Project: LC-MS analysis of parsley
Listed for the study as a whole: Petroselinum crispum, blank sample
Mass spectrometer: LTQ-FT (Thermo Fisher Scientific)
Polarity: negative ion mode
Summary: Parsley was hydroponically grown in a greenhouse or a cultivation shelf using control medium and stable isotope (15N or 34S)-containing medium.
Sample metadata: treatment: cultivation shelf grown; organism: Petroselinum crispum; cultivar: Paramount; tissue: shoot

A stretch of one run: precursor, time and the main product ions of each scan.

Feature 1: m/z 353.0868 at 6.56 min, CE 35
> 262.919; 1000
> 307.022; 396
> 264.941; 158
> 308.877; 148
> 218.893; 78

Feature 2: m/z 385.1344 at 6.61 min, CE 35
> 339.202; 1000
> 366.865; 40

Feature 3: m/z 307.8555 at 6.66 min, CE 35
> 263.828; 1000
> 163.028; 46

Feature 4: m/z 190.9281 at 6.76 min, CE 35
> 146.842; 1000

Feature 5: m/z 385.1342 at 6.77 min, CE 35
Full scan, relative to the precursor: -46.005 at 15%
> 339.150; 1000
> 340.734; 66
> 366.783; 59

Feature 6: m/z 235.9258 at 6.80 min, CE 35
> 189.797; 1000
> 147.902; 866
> 101.938; 766
> 146.964; 493
> 208.154; 461
> 175.137; 314
> 164.007; 244
> 221.027; 222
> 174.045; 215
> 193.216; 203
> 119.070; 199

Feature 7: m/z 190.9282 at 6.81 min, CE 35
> 146.921; 1000

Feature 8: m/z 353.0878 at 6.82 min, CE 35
> 262.809; 1000
> 306.975; 582
> 264.959; 153
> 308.867; 140
> 218.841; 111
> 190.904; 60
> 221.068; 37

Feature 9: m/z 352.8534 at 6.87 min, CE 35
> 262.909; 1000
> 307.082; 383
> 264.926; 173
> 309.045; 126
> 190.833; 73
> 308.347; 67
> 221.093; 66
> 218.933; 45
> 234.950; 31

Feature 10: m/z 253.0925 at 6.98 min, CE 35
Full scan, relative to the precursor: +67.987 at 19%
> 207.042; 1000
> 161.076; 47
> 162.978; 35

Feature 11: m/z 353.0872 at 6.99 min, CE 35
> 262.810; 1000
> 307.086; 577
> 264.989; 161
> 308.942; 118
> 218.871; 72
> 280.716; 46
> 190.891; 42
> 220.947; 38
> 263.848; 30

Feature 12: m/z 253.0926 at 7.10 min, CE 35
> 207.037; 1000
> 234.917; 35

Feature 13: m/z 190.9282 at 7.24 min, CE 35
> 146.849; 1000

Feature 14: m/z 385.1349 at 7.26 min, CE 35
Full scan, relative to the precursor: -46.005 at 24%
> 339.150; 1000
> 366.812; 36

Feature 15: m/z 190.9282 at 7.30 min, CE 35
> 146.858; 1000

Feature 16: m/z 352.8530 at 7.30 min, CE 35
> 262.891; 1000
> 307.043; 472
> 264.900; 150
> 309.020; 98
> 218.842; 62

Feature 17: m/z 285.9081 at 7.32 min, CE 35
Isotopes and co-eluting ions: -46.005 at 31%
> 239.949; 1000
> 241.887; 33

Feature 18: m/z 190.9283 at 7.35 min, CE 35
> 146.854; 1000

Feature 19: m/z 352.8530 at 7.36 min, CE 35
> 262.874; 1000
> 307.104; 295
> 308.922; 157
> 264.947; 153
> 218.907; 59
> 190.963; 39

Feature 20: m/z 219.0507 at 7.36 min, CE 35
> 173.039; 1000
> 174.901; 496
> 190.988; 146
> 200.930; 128
> 189.148; 89
> 204.248; 77
> 180.849; 74
> 201.786; 68
> 122.070; 32
> 205.100; 31

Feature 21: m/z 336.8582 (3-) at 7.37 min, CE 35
> 190.957; 1000
> 292.790; 679
> 290.902; 311
> 146.912; 130
> 102.912; 67
> 262.898; 46
> 308.101; 41
> 319.034; 36
> 246.895; 31
> 258.831; 31

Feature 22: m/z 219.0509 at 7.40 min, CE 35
> 173.097; 1000
> 174.969; 226
> 204.109; 55
> 191.128; 42
> 147.131; 35

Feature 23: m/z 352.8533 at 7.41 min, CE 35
> 262.856; 1000
> 307.022; 269
> 308.998; 172
> 264.955; 164
> 221.133; 70
> 218.848; 59
> 190.943; 40
> 308.339; 40
> 146.862; 33

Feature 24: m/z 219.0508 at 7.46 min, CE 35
> 173.029; 1000
> 174.887; 215
> 180.999; 168
> 201.034; 92
> 191.204; 40
> 147.056; 36

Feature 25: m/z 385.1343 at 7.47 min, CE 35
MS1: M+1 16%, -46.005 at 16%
> 339.154; 1000
> 340.945; 42
> 366.905; 34

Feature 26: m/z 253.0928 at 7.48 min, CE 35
> 207.024; 1000
> 162.907; 42
> 208.916; 31

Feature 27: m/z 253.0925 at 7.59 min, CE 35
> 206.950; 1000
> 208.965; 68

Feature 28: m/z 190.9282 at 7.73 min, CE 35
> 146.870; 1000

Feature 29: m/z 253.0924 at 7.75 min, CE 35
> 207.074; 1000
> 209.094; 77
> 234.813; 49

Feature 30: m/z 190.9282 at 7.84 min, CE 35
> 146.824; 1000

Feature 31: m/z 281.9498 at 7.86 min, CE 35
> 235.993; 1000
> 238.047; 66
> 263.979; 44

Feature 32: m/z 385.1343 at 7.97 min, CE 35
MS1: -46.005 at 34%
> 339.134; 1000

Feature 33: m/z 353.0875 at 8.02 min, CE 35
> 262.925; 1000
> 306.990; 567
> 265.007; 249
> 308.904; 88
> 190.874; 46
> 221.118; 35

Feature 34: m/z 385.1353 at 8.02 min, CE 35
> 339.199; 1000
> 341.099; 42

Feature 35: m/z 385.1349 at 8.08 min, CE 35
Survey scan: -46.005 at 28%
> 339.204; 1000
> 361.284; 30

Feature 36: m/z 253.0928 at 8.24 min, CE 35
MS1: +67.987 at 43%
> 207.073; 1000

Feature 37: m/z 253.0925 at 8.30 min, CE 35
> 206.986; 1000

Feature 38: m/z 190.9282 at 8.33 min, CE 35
> 146.827; 1000

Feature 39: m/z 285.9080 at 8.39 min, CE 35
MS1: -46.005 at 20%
> 239.945; 1000

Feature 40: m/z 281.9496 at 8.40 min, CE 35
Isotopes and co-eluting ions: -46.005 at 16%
> 235.996; 1000
> 263.989; 57
> 238.082; 44

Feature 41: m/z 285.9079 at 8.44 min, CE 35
> 239.902; 1000
> 267.760; 85
> 241.949; 44

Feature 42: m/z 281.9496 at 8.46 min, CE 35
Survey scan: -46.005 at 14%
> 235.897; 1000
> 238.097; 35

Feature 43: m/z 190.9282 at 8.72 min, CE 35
> 146.928; 1000

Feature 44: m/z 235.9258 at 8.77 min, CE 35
> 145.928; 1000
> 191.936; 139

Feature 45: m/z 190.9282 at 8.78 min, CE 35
> 146.923; 1000

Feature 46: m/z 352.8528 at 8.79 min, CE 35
> 262.897; 1000
> 307.073; 412
> 308.937; 273
> 264.830; 162
> 190.920; 62
> 221.119; 53
> 163.044; 52
> 306.278; 42
> 234.989; 38
> 308.250; 33

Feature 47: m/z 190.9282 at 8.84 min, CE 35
> 146.879; 1000

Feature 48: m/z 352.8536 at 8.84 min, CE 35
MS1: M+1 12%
> 262.851; 1000
> 307.031; 398
> 265.008; 262
> 218.876; 117
> 308.925; 114
> 190.881; 87
> 280.770; 49

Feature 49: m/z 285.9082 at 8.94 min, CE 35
> 239.985; 1000
> 241.847; 41

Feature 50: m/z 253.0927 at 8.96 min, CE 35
> 207.002; 1000
> 234.947; 66
> 220.825; 40

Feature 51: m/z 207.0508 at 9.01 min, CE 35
> 160.963; 1000
> 162.943; 102

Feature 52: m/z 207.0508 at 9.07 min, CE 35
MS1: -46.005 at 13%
> 160.976; 1000
> 163.031; 128

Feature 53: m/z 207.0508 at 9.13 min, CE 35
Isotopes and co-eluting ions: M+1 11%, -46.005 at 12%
> 161.053; 1000
> 162.935; 131

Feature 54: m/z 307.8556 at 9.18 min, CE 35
> 263.848; 1000
> 261.822; 84
> 217.930; 66
> 262.988; 59

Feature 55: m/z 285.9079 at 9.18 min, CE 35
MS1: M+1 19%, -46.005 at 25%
> 239.975; 1000
> 268.093; 83
> 242.041; 68
> 241.288; 34

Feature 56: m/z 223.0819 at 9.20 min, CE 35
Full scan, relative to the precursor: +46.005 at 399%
> 162.998; 1000
> 177.063; 96

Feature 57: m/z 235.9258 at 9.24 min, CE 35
> 145.919; 1000
> 192.003; 149

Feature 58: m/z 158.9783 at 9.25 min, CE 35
> 114.952; 1000
> 130.994; 52

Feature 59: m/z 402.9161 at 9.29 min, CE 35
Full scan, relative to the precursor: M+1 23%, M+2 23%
> 288.966; 1000
> 273.068; 45

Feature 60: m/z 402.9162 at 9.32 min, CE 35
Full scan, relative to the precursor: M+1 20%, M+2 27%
> 288.948; 1000
> 273.046; 36

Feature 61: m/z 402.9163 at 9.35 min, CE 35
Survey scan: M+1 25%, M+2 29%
> 289.016; 1000
> 273.029; 42

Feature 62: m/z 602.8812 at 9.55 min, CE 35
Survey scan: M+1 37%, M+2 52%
> 556.792; 1000
> 488.360; 101
> 559.009; 96
> 527.882; 90
> 516.503; 87
> 529.072; 80
> 487.336; 75
> 418.691; 55
> 174.818; 53
> 472.862; 53
> 489.053; 48

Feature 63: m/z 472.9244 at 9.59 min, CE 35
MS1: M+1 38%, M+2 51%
> 426.976; 1000

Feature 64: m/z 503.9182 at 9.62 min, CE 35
> 388.952; 1000
> 275.002; 324
> 390.018; 299
> 272.994; 269
> 386.971; 253
> 387.930; 240
> 274.091; 171
> 276.067; 59
> 158.977; 30

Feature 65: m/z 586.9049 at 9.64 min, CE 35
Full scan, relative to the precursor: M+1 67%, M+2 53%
> 540.589; 1000
> 512.897; 522
> 542.934; 508
> 485.122; 470
> 530.879; 388
> 427.117; 320
> 434.068; 316
> 559.206; 270
> 545.113; 264
> 496.818; 121
> 503.083; 97
> 470.988; 92
> 472.986; 70
> 514.767; 58

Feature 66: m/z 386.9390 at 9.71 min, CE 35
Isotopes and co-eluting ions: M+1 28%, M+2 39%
> 272.965; 1000

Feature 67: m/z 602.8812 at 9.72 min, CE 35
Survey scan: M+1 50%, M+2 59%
> 558.929; 1000
> 558.081; 638
> 576.978; 322
> 491.474; 173
> 489.849; 102
> 549.177; 74
> 595.285; 68
> 459.016; 52
> 460.095; 51
> 476.053; 50
> 174.879; 38

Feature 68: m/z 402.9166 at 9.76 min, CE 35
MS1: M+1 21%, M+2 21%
> 288.930; 1000
> 272.940; 34

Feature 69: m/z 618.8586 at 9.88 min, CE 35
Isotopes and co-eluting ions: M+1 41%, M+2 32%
> 572.892; 1000
> 503.918; 754
> 502.997; 455
> 505.001; 369
> 502.061; 258
> 388.943; 127
> 274.112; 84
> 387.930; 83
> 389.977; 73
> 574.708; 71
> 273.035; 69
> 390.899; 59

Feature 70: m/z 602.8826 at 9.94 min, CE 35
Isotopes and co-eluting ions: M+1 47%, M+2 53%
> 556.772; 1000
> 576.153; 380
> 559.113; 357
> 489.195; 298
> 486.997; 229
> 557.470; 200
> 487.853; 99
> 556.043; 70

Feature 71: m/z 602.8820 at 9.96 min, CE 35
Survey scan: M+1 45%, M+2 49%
> 574.460; 1000
> 556.866; 639
> 442.905; 554
> 528.990; 385
> 446.946; 358
> 547.114; 269
> 178.961; 232
> 458.936; 201
> 557.920; 189
> 592.632; 174
> 559.258; 166
> 513.292; 143
> 518.946; 112
> 544.096; 107

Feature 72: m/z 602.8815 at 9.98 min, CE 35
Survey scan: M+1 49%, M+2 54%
> 556.875; 1000
> 486.986; 104
> 576.133; 101
> 585.016; 92
> 518.959; 70
> 402.765; 61
> 529.127; 61
> 594.219; 53
> 473.170; 45
> 512.903; 31

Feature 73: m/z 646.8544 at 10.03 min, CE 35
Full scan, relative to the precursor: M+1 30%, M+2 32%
> 532.888; 1000
> 403.055; 110
> 418.955; 94
> 289.012; 45

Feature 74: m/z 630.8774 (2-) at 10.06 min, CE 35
> 516.888; 1000
> 402.917; 160
> 288.946; 32

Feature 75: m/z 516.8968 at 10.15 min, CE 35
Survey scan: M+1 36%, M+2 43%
> 402.904; 1000
> 288.960; 84
> 273.013; 60

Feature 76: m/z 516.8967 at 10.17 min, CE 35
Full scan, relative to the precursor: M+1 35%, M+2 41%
> 402.901; 1000
> 288.909; 102
> 273.054; 58

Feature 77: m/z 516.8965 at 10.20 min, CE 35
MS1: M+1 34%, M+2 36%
> 402.906; 1000
> 273.082; 79
> 289.012; 72

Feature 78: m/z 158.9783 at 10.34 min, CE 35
> 114.865; 1000
> 130.894; 52

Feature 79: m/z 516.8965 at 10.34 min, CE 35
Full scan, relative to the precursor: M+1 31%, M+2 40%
> 405.013; 1000
> 402.905; 449
> 404.040; 209
> 288.958; 181
> 304.888; 159
> 290.867; 57
> 275.002; 53
> 473.032; 50
> 272.919; 43

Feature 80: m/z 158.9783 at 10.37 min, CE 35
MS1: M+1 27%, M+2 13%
> 114.909; 1000
> 130.867; 36

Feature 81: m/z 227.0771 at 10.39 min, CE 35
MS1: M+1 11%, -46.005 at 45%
> 181.086; 1000
> 158.935; 194
> 209.009; 44

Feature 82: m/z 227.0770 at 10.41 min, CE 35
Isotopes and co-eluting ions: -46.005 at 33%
> 181.087; 1000
> 158.994; 161

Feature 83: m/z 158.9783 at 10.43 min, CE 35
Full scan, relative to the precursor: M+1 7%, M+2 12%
> 114.967; 1000
> 130.947; 54

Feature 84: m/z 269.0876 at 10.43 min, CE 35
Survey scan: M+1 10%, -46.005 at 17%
> 223.014; 1000
> 225.114; 81
> 251.134; 30

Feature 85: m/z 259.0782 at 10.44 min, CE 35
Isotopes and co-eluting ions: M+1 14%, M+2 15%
> 213.054; 1000
> 231.013; 162
> 196.131; 62
> 145.058; 31

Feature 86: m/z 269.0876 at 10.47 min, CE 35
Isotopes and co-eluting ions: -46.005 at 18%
> 223.077; 1000
> 225.149; 58
> 240.983; 34

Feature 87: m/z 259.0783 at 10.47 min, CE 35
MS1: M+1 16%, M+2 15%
> 213.072; 1000
> 231.076; 161
> 174.971; 94
> 196.036; 48

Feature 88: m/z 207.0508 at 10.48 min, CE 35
> 161.074; 1000
> 162.950; 100

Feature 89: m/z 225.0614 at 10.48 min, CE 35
> 179.067; 1000
> 207.104; 68

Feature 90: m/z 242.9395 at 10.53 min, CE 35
> 158.966; 1000
> 174.973; 68

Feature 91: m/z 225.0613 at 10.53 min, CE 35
> 179.108; 1000
